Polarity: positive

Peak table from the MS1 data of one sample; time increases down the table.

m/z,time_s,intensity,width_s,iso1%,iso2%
587.522,1052,5.8e1,11,-,-
721.585,1052,5.4e1,11,-,-
406.321,1052,3.9e1,4,-,-
492.453,1052,3.6e1,4,-,-
726.665,1052,3.4e1,9,-,-
764.531,1052,2.3e1,6,-,-
704.691,1053,6.2e1,16,-,-
702.681,1053,5.4e1,5,-,-
686.457,1053,3.7e1,5,-,-
509.475,1053,3.4e1,6,-,-
513.413,1053,3.0e1,4,-,-
186.145,1053,2.0e1,5,-,-
600.546,1053,5.5e1,5,-,-
469.921,1053,4.6e1,5,-,-
718.715,1053,3.9e1,5,-,-
482.457,1053,3.3e1,7,-,-
664.454,1053,1.5e1,6,-,-
526.522,1054,6.4e1,11,-,-
688.648,1054,6.2e1,4,-,-
512.506,1054,6.1e1,7,-,-
645.607,1054,5.5e1,8,-,-
627.549,1054,4.4e1,7,-,-
573.497,1054,3.9e1,4,-,-
544.494,1054,2.8e1,7,-,-
511.511,1054,2.7e1,5,-,-
513.517,1054,1.8e1,4,-,-
904.739,1054,4.2e1,14,-,-
658.625,1055,6.5e1,4,-,-
690.682,1055,6.0e1,5,-,-
406.335,1055,4.2e1,8,-,-
687.634,1055,3.1e1,3,-,-
763.522,1055,2.8e1,2,-,-
341.263,1055,1.5e1,5,-,-
734.772,1055,5.7e1,2,-,-
612.618,1055,3.3e1,5,-,-
484.483,1055,3.1e1,6,-,-
447.909,1055,2.9e1,6,-,-
530.837,1055,2.8e1,7,-,-
186.149,1055,1.7e1,8,-,-
623.625,1056,5.2e1,4,-,-
100.110,1056,4.6e1,3,-,-
102.127,1056,4.0e1,3,-,-
679.700,1056,3.3e1,4,-,-
728.720,1056,2.9e1,3,-,-
787.831,1056,2.6e1,4,-,-
107.966,1056,1.6e1,3,-,-
684.641,1056,4.0e1,3,-,-
421.328,1057,4.4e1,12,-,-
447.897,1057,3.1e1,11,-,-
515.874,1057,2.0e1,3,-,-
674.635,1057,6.5e1,3,-,-
607.584,1057,6.1e1,5,-,-
496.471,1057,3.5e1,3,-,-
809.837,1057,3.5e1,7,-,-
517.454,1057,1.7e1,3,-,-
741.878,1058,4.7e1,10,-,-
651.862,1058,3.0e1,6,-,-
760.770,1058,3.0e1,4,-,-
513.518,1058,1.7e1,3,-,-
656.616,1058,4.7e1,4,-,-
741.856,1058,4.0e1,3,-,-
1314.745,1058,3.8e1,6,-,-
716.687,1058,3.6e1,3,-,-
506.472,1058,2.5e1,3,-,-
504.446,1058,2.4e1,13,-,-
1042.794,1059,6.7e1,6,-,-
406.327,1059,3.5e1,5,-,-
919.723,1059,3.0e1,3,-,-
515.880,1059,2.3e1,5,-,-
1110.773,1059,6.6e1,7,-,-
1178.782,1059,5.0e1,5,-,-
605.896,1059,4.3e1,8,-,-
556.563,1059,3.8e1,6,-,-
945.840,1059,3.1e1,7,-,-
1382.747,1059,3.0e1,5,-,-
518.456,1059,2.7e1,4,-,-
712.663,1059,2.7e1,4,-,-
243.943,1059,2.2e1,4,-,-
497.486,1059,1.8e1,10,-,-
579.563,1060,6.1e1,4,-,-
688.664,1060,6.0e1,8,-,-
675.652,1060,4.3e1,7,-,-
570.591,1060,3.9e1,4,-,-
714.679,1060,3.6e1,7,-,-
569.584,1060,3.3e1,6,-,-
905.726,1060,3.2e1,5,-,-
559.491,1060,3.2e1,4,-,-
1278.689,1060,2.6e1,4,-,-
1111.793,1060,1.5e1,7,-,-
637.642,1060,5.9e1,7,-,-
613.530,1060,4.3e1,5,-,-
1006.751,1060,4.1e1,2,-,-
1074.726,1060,3.4e1,3,-,-
877.846,1060,3.4e1,5,-,-
1246.732,1060,2.7e1,3,-,-
1127.772,1060,2.0e1,6,-,-
755.692,1060,1.4e1,3,-,-
601.535,1061,6.3e1,12,-,-
572.510,1061,5.0e1,9,-,-
508.487,1061,4.6e1,4,-,-
870.763,1061,4.0e1,13,-,-
671.600,1061,3.9e1,6,-,-
687.640,1061,3.5e1,4,-,-
763.501,1061,2.1e1,5,-,-
803.777,1061,1.6e1,4,-,-
514.861,1061,1.6e1,3,-,-
625.636,1061,6.0e1,7,-,-
663.650,1061,5.5e1,8,-,-
600.546,1061,5.3e1,3,-,-
697.638,1061,3.3e1,4,-,-
746.586,1061,1.7e1,4,-,-
563.526,1062,6.5e1,4,-,-
591.551,1062,5.5e1,6,-,-
684.636,1062,4.5e1,4,-,-
545.478,1062,2.5e1,4,-,-
735.764,1062,2.2e1,6,-,-
640.604,1062,6.5e1,5,-,-
574.519,1062,6.2e1,6,-,-
673.876,1062,3.8e1,12,-,-
494.462,1062,3.5e1,6,-,-
713.658,1062,2.9e1,7,-,-
519.465,1062,2.4e1,4,-,-
711.629,1062,2.3e1,4,-,-
493.438,1062,2.3e1,4,-,-
476.423,1062,1.8e1,7,-,-
766.728,1062,1.8e1,6,-,-
614.551,1063,6.6e1,18,-,-
656.592,1063,6.1e1,5,-,-
690.676,1063,5.7e1,5,-,-
615.556,1063,5.4e1,7,-,-
469.921,1063,4.6e1,8,-,-
157.083,1063,4.5e1,12,-,-
720.722,1063,4.2e1,4,-,-
413.265,1063,3.6e1,5,-,-
447.898,1063,3.3e1,5,-,-
599.513,1063,3.3e1,7,-,-
745.742,1063,2.4e1,4,-,-
519.455,1063,2.3e1,6,-,-
443.331,1063,1.6e1,3,-,-
553.537,1063,6.6e1,7,-,-
649.638,1063,5.7e1,9,-,-
628.571,1063,5.6e1,5,-,-
143.064,1063,1.7e1,5,-,-
955.754,1063,1.7e1,3,-,-
102.124,1063,1.2e1,6,-,-
702.681,1064,5.4e1,9,-,-
510.487,1064,4.9e1,5,-,-
598.618,1064,4.6e1,3,-,-
541.543,1064,3.7e1,11,-,-
744.715,1064,3.5e1,4,-,-
492.443,1064,2.7e1,5,-,-
763.507,1064,2.2e1,5,-,-
1081.776,1064,1.9e1,5,-,-
534.492,1065,6.3e1,9,-,-
904.739,1065,5.5e1,11,-,-
673.640,1065,4.3e1,4,-,-
587.528,1065,3.7e1,4,-,-
544.474,1065,3.1e1,4,-,-
484.478,1065,2.9e1,5,-,-
898.769,1065,2.7e1,6,-,-
516.451,1065,2.1e1,6,-,-
517.437,1065,2.1e1,7,-,-
500.518,1065,2.0e1,4,-,-
561.508,1065,5.1e1,17,-,-
532.476,1065,4.0e1,5,-,-
682.629,1065,3.9e1,4,-,-
1074.704,1065,2.5e1,4,-,-
478.433,1065,2.1e1,7,-,-
692.687,1066,6.4e1,15,-,-
623.620,1066,6.2e1,10,-,-
563.515,1066,5.7e1,3,-,-
549.507,1066,5.4e1,3,-,-
586.513,1066,4.9e1,6,-,-
546.495,1066,4.7e1,8,-,-
569.564,1066,4.6e1,3,-,-
679.683,1066,4.5e1,10,-,-
705.703,1066,4.1e1,6,-,-
535.500,1066,4.0e1,4,-,-
685.626,1066,3.6e1,4,-,-
243.937,1066,1.6e1,3,-,-
522.493,1066,6.8e1,7,-,-
603.561,1066,6.5e1,9,-,-
686.648,1066,6.1e1,20,-,-
589.538,1066,5.7e1,12,-,-
719.703,1066,3.8e1,4,-,-
703.680,1066,2.8e1,4,-,-
431.925,1066,1.7e1,6,-,-
526.521,1067,6.8e1,5,-,-
575.527,1067,5.2e1,3,-,-
542.559,1067,4.1e1,9,-,-
877.828,1067,2.7e1,3,-,-
338.344,1067,2.7e1,6,-,-
486.495,1067,2.1e1,6,-,-
600.537,1067,5.7e1,5,-,-
512.509,1067,5.5e1,5,-,-
551.522,1067,5.3e1,10,-,-
508.488,1067,5.3e1,3,-,-
583.589,1067,4.4e1,9,-,-
105.955,1067,4.3e1,7,-,-
659.628,1067,3.5e1,5,-,-
